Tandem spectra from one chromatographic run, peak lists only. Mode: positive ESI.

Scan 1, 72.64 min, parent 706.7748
689.7743 100
689.0098 24
356.3959 10
328.4015 6
184.0769 5
370.4399 4
688.1691 4
300.3365 4
342.3589 4
671.8469 3
341.3751 3
340.3848 2

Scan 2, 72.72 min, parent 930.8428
632.5645 100
604.5767 60
631.6873 51
914.9210 35
603.6565 34
660.6348 17
659.6716 7
914.2750 5
576.5778 5
575.5753 3
658.6658 2
606.5679 2
896.8885 2
633.3125 2

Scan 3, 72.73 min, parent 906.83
607.5655 100
606.6611 89
605.7145 60
578.6214 41
579.5909 39
889.9396 35
604.7350 32
633.6466 32
632.6805 24
577.6274 16
603.7589 10
661.6747 8
631.6920 6
635.6335 6

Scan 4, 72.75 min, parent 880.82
579.5887 100
607.5469 87
581.4963 75
580.5413 69
606.6339 68
578.6844 68
577.8021 25
863.8455 20
605.6534 17
552.5732 17
553.5329 16
551.5850 9
635.6017 6
863.0912 4

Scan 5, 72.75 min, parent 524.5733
282.3145 100
436.4859 20
524.5743 16
268.2990 10
286.3092 6
296.3301 6
352.3925 4
300.3249 3
394.4393 3
506.5638 2
272.2938 2

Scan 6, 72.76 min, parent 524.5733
436.5128 100
286.3593 19
300.3695 9
272.3415 6
310.3643 5
454.5412 4
437.1144 4
370.4080 3

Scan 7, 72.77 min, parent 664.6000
608.5302 100
646.8229 52
356.4347 43
647.8076 42
369.3428 31
328.3807 21
607.6709 18
552.4322 17
632.7455 13
357.3928 5
629.6977 5
300.3568 4

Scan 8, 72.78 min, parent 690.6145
123.1163 100
285.0524 80
410.8416 72
258.2185 66
130.8689 62
550.3540 61
528.6784 60
449.8347 59
191.9264 58
109.8420 58
207.9956 56
110.0147 55
220.1262 54

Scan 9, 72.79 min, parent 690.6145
369.3436 100
673.7330 18
672.7922 8
536.5956 4
672.0159 2

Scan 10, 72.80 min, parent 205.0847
129.0414 100
141.8212 79
96.0351 77
97.9589 76
97.8677 71

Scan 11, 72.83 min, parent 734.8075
717.8441 100
717.2164 20
536.6902 9
716.3632 8
184.0910 7
169.1472 2
155.1519 2
153.1605 2
181.2324 2
183.1572 2

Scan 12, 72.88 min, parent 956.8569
657.6648 100
939.9807 97
629.6705 53
631.6501 36
603.6004 31
659.6724 22
601.6394 19
921.9398 15
685.6691 12
683.6739 12
577.6080 10
939.3142 8
687.7222 6
655.6951 6

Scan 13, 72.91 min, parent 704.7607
687.8144 100
340.3922 66
686.7624 60
368.3948 17
669.8322 12
184.1057 11
668.8206 7
644.6904 4
392.3367 4
646.9293 4
662.8410 3
563.6990 3
369.4356 3
326.4003 3

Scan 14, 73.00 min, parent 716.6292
369.3674 100
698.8933 30
699.7519 14
697.8917 13
575.6249 5
520.6913 5
505.5870 4
547.7469 4
631.8316 4
435.4941 3
590.7937 3
576.7467 3
618.8026 3
548.7568 3

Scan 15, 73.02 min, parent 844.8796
827.8784 100
826.8953 96
809.8456 26
659.6682 23
788.8583 20
536.6630 19
183.9940 11
808.9832 8
791.8548 7
786.9325 7
701.9976 6
817.0153 5
812.8737 5
798.9885 4

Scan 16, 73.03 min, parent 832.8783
184.0726 100
124.9993 3
267.2666 3
548.5724 2

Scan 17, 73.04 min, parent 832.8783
797.9501 100
815.9724 25
814.9849 17
184.0407 14
779.9928 10
797.1306 6
548.6069 5
758.9825 5
594.7809 2

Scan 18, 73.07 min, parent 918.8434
619.5927 100
605.5635 76
591.5532 69
617.5853 52
645.5901 38
901.9042 36
577.5284 23
631.5862 20
659.6027 17
633.6186 16
563.5005 16
603.5557 13
647.6404 8
901.2966 6

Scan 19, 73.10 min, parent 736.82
719.7627 100
718.8611 24
356.4282 11
680.7460 7
372.3358 5
371.4333 3
701.7192 2
370.4117 2
717.4653 2

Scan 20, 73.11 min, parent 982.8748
965.9477 100
683.6873 24
655.6293 17
631.6365 12
681.6831 11
627.6288 10
947.9483 9
633.6787 9
709.6887 8
603.6238 7
659.6608 6
577.6002 6
715.8356 5
687.6855 5

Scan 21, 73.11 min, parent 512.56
358.3936 100
357.3904 96
356.3876 22
340.3835 5
339.3806 3

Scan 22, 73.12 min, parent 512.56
358.4254 100
357.4632 92
356.4653 21

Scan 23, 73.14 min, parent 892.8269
591.5600 100
619.5948 59
593.5413 58
579.5309 54
605.5883 51
577.5307 20
565.5239 18
875.8799 15
621.6057 13
633.6125 11
607.5894 10
563.5272 7
537.4730 6
551.5182 6

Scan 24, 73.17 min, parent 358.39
340.4442 100
339.4304 91

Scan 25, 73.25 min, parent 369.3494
369.3504 100
147.1163 14
161.1319 13
135.1164 10
243.2098 7
175.1474 6
109.1007 6
149.1319 6
259.2412 6
215.1788 5
189.1632 5
233.2257 4
257.2252 4
95.0849 4

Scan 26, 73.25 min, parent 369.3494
243.2275 100
233.2554 64
161.1406 58
259.2236 54
287.2877 50
135.1022 48
257.2284 47
203.1862 44
147.1302 43
189.1660 42
273.2838 40
175.1807 35
215.1990 35
149.1338 32

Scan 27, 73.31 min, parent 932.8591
606.6375 100
634.6811 75
660.7125 57
605.7398 56
578.6318 47
916.9905 40
633.7360 37
632.7404 31
577.6740 31
688.7627 28
659.7682 26
631.7582 17
687.7725 11
604.8107 8

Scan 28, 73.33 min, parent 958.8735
659.6573 100
631.6647 82
603.6115 48
941.9095 39
687.6799 37
685.7241 6
575.5803 5
577.6010 5
923.9459 3
605.6096 3
657.7949 3
660.4339 3

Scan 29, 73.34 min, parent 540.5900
301.3280 100
302.3313 55
300.3248 44
339.3801 19
340.3836 14
338.3771 6
329.3589 5
330.3624 5
410.4611 3
452.5068 3
283.3168 3
409.4583 2
328.3561 2

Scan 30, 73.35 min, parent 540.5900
301.3419 100
302.3076 57
339.3891 5
338.3773 3

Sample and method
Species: Homo sapiens
Acquired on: LTQ Orbitrap Velos
Study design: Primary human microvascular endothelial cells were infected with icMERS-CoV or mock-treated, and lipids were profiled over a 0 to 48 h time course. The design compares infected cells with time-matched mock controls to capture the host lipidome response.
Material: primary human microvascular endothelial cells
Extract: MPLEx chloroform phase (lipids)
Time: 0 h
Method: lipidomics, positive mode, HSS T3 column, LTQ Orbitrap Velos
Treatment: icMERS-CoV infection
Dataset: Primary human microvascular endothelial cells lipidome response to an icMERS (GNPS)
